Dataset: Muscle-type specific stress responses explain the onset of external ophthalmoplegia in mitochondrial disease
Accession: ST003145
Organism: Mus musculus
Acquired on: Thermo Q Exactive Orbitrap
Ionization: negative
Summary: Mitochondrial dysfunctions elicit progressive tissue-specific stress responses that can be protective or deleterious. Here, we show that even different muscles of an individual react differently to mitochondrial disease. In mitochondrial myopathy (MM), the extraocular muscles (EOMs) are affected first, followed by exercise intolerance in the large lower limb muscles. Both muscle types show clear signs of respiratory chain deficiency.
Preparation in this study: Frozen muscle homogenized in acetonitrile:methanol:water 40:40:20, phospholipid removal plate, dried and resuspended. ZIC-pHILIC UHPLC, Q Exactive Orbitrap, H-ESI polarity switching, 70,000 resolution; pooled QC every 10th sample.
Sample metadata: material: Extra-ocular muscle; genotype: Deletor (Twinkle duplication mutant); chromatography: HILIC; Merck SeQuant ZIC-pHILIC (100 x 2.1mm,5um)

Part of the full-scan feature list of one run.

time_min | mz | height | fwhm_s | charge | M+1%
4.16 | 73.030 | 9.1e5 | 7 | - | -
4.16 | 173.046 | 9.0e5 | 7 | - | -
4.16 | 212.990 | 8.3e5 | 5 | - | -
4.16 | 187.061 | 6.4e5 | 6 | - | -
4.16 | 75.045 | 4.9e5 | 7 | - | -
4.16 | 183.033 | 2.7e5 | 7 | - | -
4.16 | 141.056 | 2.6e5 | 7 | - | -
4.18 | 67.030 | 3.8e6 | 5 | - | -
4.18 | 229.145 | 3.5e6 | 7 | 1 | 12
4.18 | 175.073 | 2.1e6 | 7 | - | -
4.18 | 137.036 | 7.9e5 | 7 | - | -
4.18 | 228.051 | 5.8e5 | 5 | - | -
4.18 | 207.088 | 4.9e5 | 7 | - | -
4.18 | 71.014 | 3.0e5 | 22 | - | -
4.20 | 192.034 | 1.1e6 | 15 | - | -
4.22 | 133.992 | 5.3e5 | 8 | - | -
4.24 | 153.032 | 4.9e5 | 10 | - | -
4.26 | 162.023 | 2.2e5 | 9 | - | -
4.28 | 151.051 | 3.1e5 | 10 | - | -
4.30 | 197.059 | 1.7e6 | 12 | 1 | 10
4.32 | 96.970 | 2.9e5 | 90 | - | -
4.34 | 60.998 | 1.9e6 | 5 | - | -
4.34 | 103.041 | 1.4e6 | 13 | - | -
4.34 | 172.098 | 4.2e5 | 13 | - | -
4.36 | 269.248 | 6.2e5 | 23 | - | -
4.36 | 71.050 | 3.8e5 | 10 | - | -
4.36 | 117.020 | 1.6e5 | 21 | - | -
4.38 | 97.030 | 2.7e5 | 12 | - | -
4.40 | 101.061 | 8.2e5 | 34 | - | -
4.40 | 128.066 | 3.0e5 | 11 | - | -
4.40 | 159.030 | 2.9e5 | 11 | - | -
4.40 | 60.022 | 2.3e5 | 23 | - | -
4.41 | 169.098 | 1.4e5 | 9 | - | -
4.45 | 119.072 | 4.8e6 | 17 | 1 | 6
4.45 | 353.146 | 7.2e5 | 14 | - | -
4.45 | 204.067 | 4.2e5 | 13 | - | -
4.45 | 297.244 | 2.4e5 | 8 | - | -
4.47 | 60.980 | 6.0e6 | 6 | - | -
4.47 | 87.009 | 5.9e6 | 7 | - | -
4.47 | 257.139 | 2.1e5 | 12 | - | -
